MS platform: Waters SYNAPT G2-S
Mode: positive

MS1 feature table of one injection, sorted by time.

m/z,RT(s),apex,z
834.418,486,4.0e3,2
112.956,486,2.9e3,-
684.629,486,2.6e3,-
682.333,486,1.9e3,-
755.365,491,5.2e3,-
827.335,491,4.0e3,-
826.939,491,3.6e3,-
706.219,491,3.5e3,-
827.743,491,3.1e3,-
752.361,491,3.1e3,-
715.363,491,2.7e3,-
642.318,491,2.4e3,-
714.359,491,2.4e3,-
703.339,491,2.2e3,-
653.316,491,2.1e3,-
836.404,491,2.1e3,-
766.352,491,2.0e3,-
301.074,491,1.9e3,-
763.373,491,1.8e3,-
835.913,491,1.8e3,-
793.576,495,8.0e3,-
841.104,495,6.0e3,-
841.772,495,5.7e3,-
657.308,495,2.0e3,-
728.358,495,1.8e3,-
590.315,495,1.7e3,-
695.344,500,4.4e3,-
718.371,500,3.4e3,-
695.361,500,3.2e3,-
716.355,500,2.6e3,-
843.392,500,2.5e3,-
812.405,500,2.2e3,-
746.368,500,1.8e3,-
740.359,500,1.8e3,-
280.096,500,1.7e3,-
843.407,503,3.8e3,-
552.290,503,3.0e3,-
734.351,503,2.7e3,-
829.392,503,2.4e3,-
602.313,503,1.9e3,-
753.353,503,1.8e3,-
804.392,503,1.7e3,-
722.370,503,1.6e3,-
690.357,503,1.5e3,-
766.370,503,1.4e3,-
777.357,503,1.2e3,-
796.900,507,7.5e3,-
654.319,507,3.6e3,-
720.351,507,3.2e3,-
702.342,507,2.2e3,-
639.309,507,1.9e3,-
752.390,507,1.8e3,-
832.748,507,1.4e3,-
720.216,507,1.3e3,-
707.341,512,4.6e3,-
827.351,512,3.9e3,-
827.542,512,3.5e3,-
809.393,512,2.1e3,-
776.394,512,2.0e3,-
413.264,512,1.9e3,-
796.371,512,1.8e3,-
816.384,512,1.7e3,-
823.393,512,1.7e3,-
845.395,512,1.5e3,-
667.336,512,1.3e3,-
821.392,516,3.7e3,-
672.354,516,3.1e3,2
784.386,516,3.1e3,-
748.366,516,2.8e3,-
789.378,516,2.5e3,-
835.410,516,2.4e3,-
828.396,516,2.2e3,-
723.344,516,2.1e3,-
833.416,516,2.0e3,-
710.341,516,1.9e3,-
633.302,516,1.3e3,-
190.933,521,4.5e3,-
673.328,521,2.8e3,-
636.317,521,2.7e3,-
779.039,521,2.7e3,-
794.375,521,2.6e3,-
308.090,521,2.3e3,-
751.364,521,2.3e3,-
609.311,521,2.0e3,-
834.467,521,1.9e3,-
774.378,521,1.7e3,-
686.344,521,1.6e3,-
684.340,521,1.3e3,-
579.285,521,1.2e3,-
807.376,524,7.2e3,1
848.409,524,4.3e3,1
714.342,524,3.5e3,-
787.395,524,3.0e3,-
827.145,524,2.9e3,-
229.141,524,2.7e3,-
779.050,524,2.2e3,-
795.368,524,1.8e3,-
640.323,524,1.7e3,-
659.325,524,1.6e3,-
759.363,529,2.3e3,-
813.400,529,2.1e3,-
763.377,529,1.8e3,-
191.940,529,1.7e3,-
778.360,529,1.6e3,-
779.383,533,8.2e3,-
794.391,533,3.4e3,-
817.396,533,2.8e3,-
846.420,533,2.2e3,-
747.384,533,1.9e3,-
779.172,533,1.7e3,-
673.356,537,8.3e3,-
825.394,537,4.8e3,1
120.081,537,2.4e3,-
755.349,537,2.0e3,-
847.383,537,1.9e3,-
625.329,537,1.8e3,-
666.328,537,1.7e3,-
728.367,537,1.5e3,-
717.358,542,2.6e3,-
729.349,542,2.3e3,-
761.392,542,1.5e3,-
750.396,545,5.8e3,-
113.964,545,4.4e3,-
743.371,545,3.8e3,-
801.388,545,2.3e3,-
730.665,545,2.2e3,-
669.343,545,1.6e3,-
810.395,550,3.0e3,-
732.351,550,2.3e3,-
822.382,550,2.1e3,-
731.348,550,2.1e3,-
700.318,550,1.6e3,-
761.357,554,3.9e3,-
724.352,554,2.5e3,-
689.335,554,1.6e3,-
167.917,554,1.5e3,-
752.360,559,6.1e3,-
842.402,559,2.6e3,-
807.401,559,2.1e3,-
847.398,559,1.8e3,-
174.013,559,1.6e3,-
706.359,571,3.1e3,-
802.381,584,8.0e3,-
797.381,589,8.3e3,-
841.644,589,8.2e3,-
798.997,589,7.5e3,-
838.402,589,7.3e3,-
756.883,589,7.3e3,-
819.401,593,7.7e3,-
793.643,593,6.3e3,-
791.381,593,6.1e3,-
798.395,597,8.5e3,-
803.440,597,7.6e3,-
838.244,597,7.1e3,-
766.375,602,8.0e3,-
828.154,615,6.1e3,-
834.709,615,5.7e3,-
829.316,615,4.6e3,-
792.302,620,7.7e3,-
793.261,620,7.6e3,-
827.749,620,7.1e3,2
849.623,620,6.5e3,-
849.229,620,6.4e3,-
826.371,620,5.2e3,-
828.360,620,5.2e3,-
848.744,624,6.8e3,-
763.530,633,3.7e3,-
830.800,633,3.7e3,-
832.799,637,2.9e3,-
835.868,637,2.8e3,-
820.050,642,7.6e3,-
763.650,642,4.1e3,-
841.552,642,4.1e3,-
834.764,642,3.7e3,-
849.560,642,2.8e3,-
763.403,646,7.6e3,-
808.894,646,5.5e3,-
842.322,646,4.9e3,-
827.011,646,4.5e3,-
838.744,646,4.1e3,-
843.314,646,3.7e3,-
849.504,646,3.3e3,-
843.390,658,4.2e3,-
366.137,663,7.7e3,-
491.331,663,7.0e3,-
839.405,663,4.1e3,-
842.658,663,3.9e3,-
204.086,663,3.5e3,-
844.188,663,3.3e3,-
847.299,663,2.8e3,-
671.337,667,7.7e3,-
840.678,667,5.7e3,-
842.197,667,2.6e3,-
836.551,667,2.5e3,-
505.334,672,6.9e3,-
841.820,672,3.6e3,-
835.530,672,3.5e3,-
847.989,672,3.5e3,-
814.436,672,3.1e3,-
830.562,672,2.8e3,-
